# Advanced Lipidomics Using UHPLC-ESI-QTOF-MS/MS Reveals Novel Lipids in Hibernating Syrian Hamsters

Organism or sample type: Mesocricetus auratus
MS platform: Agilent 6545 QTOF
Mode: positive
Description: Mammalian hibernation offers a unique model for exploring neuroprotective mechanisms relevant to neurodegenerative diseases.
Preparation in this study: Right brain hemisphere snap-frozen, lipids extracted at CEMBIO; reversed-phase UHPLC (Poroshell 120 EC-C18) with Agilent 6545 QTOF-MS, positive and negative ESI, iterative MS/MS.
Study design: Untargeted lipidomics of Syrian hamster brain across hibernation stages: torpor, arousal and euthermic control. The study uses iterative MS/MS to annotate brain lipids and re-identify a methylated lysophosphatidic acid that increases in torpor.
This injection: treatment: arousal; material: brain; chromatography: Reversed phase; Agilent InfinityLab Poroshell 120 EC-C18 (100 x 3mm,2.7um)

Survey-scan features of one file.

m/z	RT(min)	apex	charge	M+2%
860.520	10.98	4.7e2	-	-
902.525	10.99	1.7e3	1	-
862.513	10.99	1.1e3	1	-
796.665	10.99	8.7e2	-	-
1000.522	10.99	5.0e2	-	-
834.610	11.01	2.6e3	1	-
383.329	11.01	5.0e2	-	-
158.999	11.01	4.6e2	-	-
806.572	11.03	7.7e2	1	-
858.598	11.03	6.6e2	-	-
905.500	11.03	6.4e2	-	-
928.518	11.03	5.8e2	-	-
938.597	11.03	5.4e2	-	-
894.666	11.03	5.3e2	-	-
440.357	11.03	4.7e2	-	-
382.281	11.03	4.6e2	-	-
814.675	11.04	9.5e2	1	-
797.667	11.04	6.0e2	-	-
699.566	11.06	1.8e3	-	-
800.616	11.06	1.6e3	-	-
152.107	11.06	8.8e2	-	-
192.138	11.06	6.4e2	-	-
658.538	11.08	3.3e3	-	-
1010.483	11.08	9.0e2	-	-
316.234	11.08	8.0e2	-	-
462.291	11.08	5.8e2	-	-
344.299	11.08	4.6e2	-	-
870.669	11.09	5.8e2	-	-
792.582	11.09	4.9e2	-	-
663.492	11.11	2.5e3	1	-
828.660	11.11	5.9e2	-	-
850.590	11.11	5.7e2	-	-
907.516	11.11	5.5e2	-	-
1112.288	11.11	5.5e2	1	-
768.587	11.13	3.3e3	1	-
804.658	11.13	2.5e3	1	19
904.540	11.13	1.5e3	1	-
732.552	11.13	1.2e3	-	-
608.608	11.13	1.1e3	1	-
801.619	11.13	8.2e2	-	-
221.117	11.13	6.8e2	-	-
782.571	11.13	6.6e2	-	-
566.428	11.13	6.0e2	-	-
808.662	11.13	6.0e2	-	-
679.471	11.13	5.7e2	-	-
659.541	11.14	1.3e3	-	-
786.681	11.14	1.1e3	1	-
936.617	11.14	8.4e2	-	-
864.527	11.14	7.3e2	1	-
270.315	11.14	6.5e2	-	-
1011.487	11.14	6.2e2	-	-
862.528	11.14	6.0e2	-	-
563.465	11.14	5.3e2	-	-
501.383	11.14	5.0e2	-	-
930.534	11.14	4.8e2	-	-
681.487	11.14	4.7e2	-	-
812.697	11.16	2.9e3	1	-
746.506	11.16	2.6e3	1	-
834.679	11.16	1.4e3	1	-
828.512	11.16	7.8e2	1	-
279.093	11.16	6.9e2	-	-
1023.282	11.16	6.9e2	-	-
389.259	11.16	6.4e2	-	-
892.654	11.16	6.3e2	-	-
862.631	11.16	5.5e2	-	-
1002.537	11.16	4.9e2	-	-
1024.284	11.18	8.8e2	1	-
484.410	11.18	5.8e2	-	-
824.617	11.19	8.6e2	1	-
733.554	11.19	6.6e2	-	-
983.257	11.19	6.1e2	-	-
805.585	11.21	8.0e2	-	-
157.140	11.21	7.8e2	-	-
110.084	11.21	7.5e2	-	-
982.256	11.21	6.1e2	-	-
477.311	11.21	5.4e2	-	-
440.358	11.21	5.3e2	-	-
202.961	11.21	4.9e2	-	-
876.614	11.22	2.4e3	1	24
592.566	11.22	1.1e3	-	-
898.597	11.22	5.6e2	-	-
652.411	11.22	5.1e2	-	-
770.570	11.24	2.6e3	1	-
610.578	11.24	1.2e3	1	-
811.590	11.24	1.1e3	-	-
892.608	11.24	8.7e2	-	-
920.533	11.24	6.0e2	-	-
816.553	11.26	3.3e3	1	22
878.282	11.26	3.1e3	1	75
838.533	11.26	1.9e3	1	-
386.382	11.26	6.7e2	-	-
852.570	11.26	5.7e2	-	-
190.125	11.26	5.6e2	-	-
433.284	11.26	5.5e2	-	-
586.456	11.26	5.4e2	-	-
528.436	11.26	5.4e2	-	-
361.223	11.26	5.1e2	-	-
919.308	11.27	3.6e3	1	68
852.622	11.27	1.9e3	1	-
388.317	11.27	1.3e3	-	-
